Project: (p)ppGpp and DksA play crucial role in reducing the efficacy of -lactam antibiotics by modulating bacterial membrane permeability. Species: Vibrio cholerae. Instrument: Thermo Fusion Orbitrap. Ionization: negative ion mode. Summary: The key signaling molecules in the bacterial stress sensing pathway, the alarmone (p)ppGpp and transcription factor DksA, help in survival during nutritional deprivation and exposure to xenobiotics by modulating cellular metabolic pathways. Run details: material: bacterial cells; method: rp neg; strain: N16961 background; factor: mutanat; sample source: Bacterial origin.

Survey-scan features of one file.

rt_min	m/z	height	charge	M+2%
0.35	542.822	5.0e3	-	-
0.35	90.773	5.0e3	-	-
0.35	171.103	3.9e3	-	-
0.35	177.040	3.7e3	-	-
0.35	193.927	3.5e3	-	-
0.35	139.040	2.4e3	-	-
0.38	164.836	1.5e4	-	-
0.38	148.970	8.1e3	-	-
0.38	232.764	6.5e3	-	-
0.38	230.766	6.5e3	-	-
0.38	462.878	6.0e3	-	-
0.38	172.958	3.7e3	-	-
0.38	98.907	3.2e3	-	-
0.41	136.863	3.5e4	-	-
0.41	91.015	1.1e4	-	-
0.41	165.929	7.9e3	-	-
0.41	223.963	6.4e3	-	-
0.41	150.916	6.2e3	-	-
0.41	190.888	4.8e3	-	-
0.41	392.834	4.3e3	-	-
0.41	199.805	4.0e3	-	-
0.41	124.040	3.9e3	-	-
0.41	277.012	3.5e3	-	-
0.44	226.909	3.6e4	-	-
0.44	245.895	3.3e4	-	-
0.44	209.919	2.6e4	-	-
0.44	375.844	1.5e4	-	-
0.44	228.905	1.5e4	-	-
0.44	102.933	1.4e4	-	-
0.44	320.864	1.1e4	-	-
0.44	307.891	1.1e4	-	-
0.44	211.914	1.1e4	-	-
0.44	124.894	8.7e3	-	-
0.44	443.831	7.8e3	-	-
0.44	162.893	5.9e3	-	-
0.44	152.925	5.8e3	-	-
0.44	195.811	5.7e3	-	-
0.44	453.821	4.3e3	-	-
0.44	326.847	4.1e3	-	-
0.44	156.895	3.7e3	-	-
0.44	149.937	3.3e3	-	-
0.44	133.014	3.0e3	-	-
0.44	307.896	3.0e3	-	-
0.47	148.919	3.7e4	-	-
0.47	257.914	2.9e4	-	-
0.47	348.859	2.4e4	-	-
0.47	309.857	2.1e4	-	-
0.47	221.947	1.6e4	-	-
0.47	205.936	1.6e4	-	-
0.47	261.851	1.5e4	-	-
0.47	335.891	1.4e4	-	-
0.47	216.880	1.3e4	-	-
0.47	236.927	1.0e4	-	-
0.47	197.808	8.7e3	-	-
0.47	377.844	8.4e3	-	-
0.47	257.857	7.9e3	-	-
0.47	342.855	7.7e3	-	-
0.47	356.831	6.9e3	-	-
0.47	292.909	6.8e3	-	-
0.47	391.888	5.5e3	-	-
0.47	340.860	5.1e3	-	-
0.47	218.876	4.8e3	-	-
0.47	246.864	4.6e3	-	-
0.47	274.859	4.6e3	-	-
0.47	218.854	4.6e3	-	-
0.47	193.932	4.4e3	-	-
0.47	289.886	4.2e3	-	-
0.47	199.890	4.1e3	-	-
0.47	259.816	3.8e3	-	-
0.47	279.857	3.8e3	-	-
0.49	233.931	3.5e4	-	-
0.49	114.934	3.2e4	-	-
0.49	229.874	3.0e4	-	-
0.49	275.880	2.9e4	-	-
0.49	219.845	2.6e4	-	-
0.49	118.927	1.9e4	-	-
0.49	267.848	1.8e4	-	-
0.49	257.819	1.6e4	-	-
0.49	221.843	1.6e4	-	-
0.49	224.921	1.5e4	-	-
0.49	255.822	1.4e4	-	-
0.49	353.896	1.0e4	-	-
0.49	256.893	9.7e3	-	-
0.49	277.877	8.8e3	-	-
0.49	143.935	8.4e3	-	-
0.49	101.941	6.7e3	-	-
0.49	147.963	6.3e3	-	-
0.49	232.859	6.2e3	-	-
0.49	130.944	5.8e3	-	-
0.49	320.904	5.7e3	-	-
0.49	315.834	5.4e3	-	-
0.49	295.906	5.1e3	-	-
0.49	160.893	4.9e3	-	-
0.49	366.870	4.5e3	-	-
0.52	144.923	3.8e4	-	-
0.52	173.926	3.5e4	-	-
0.52	197.902	3.0e4	-	-
0.52	129.936	2.9e4	-	-
0.52	365.884	2.8e4	-	-
0.52	227.894	2.5e4	-	-
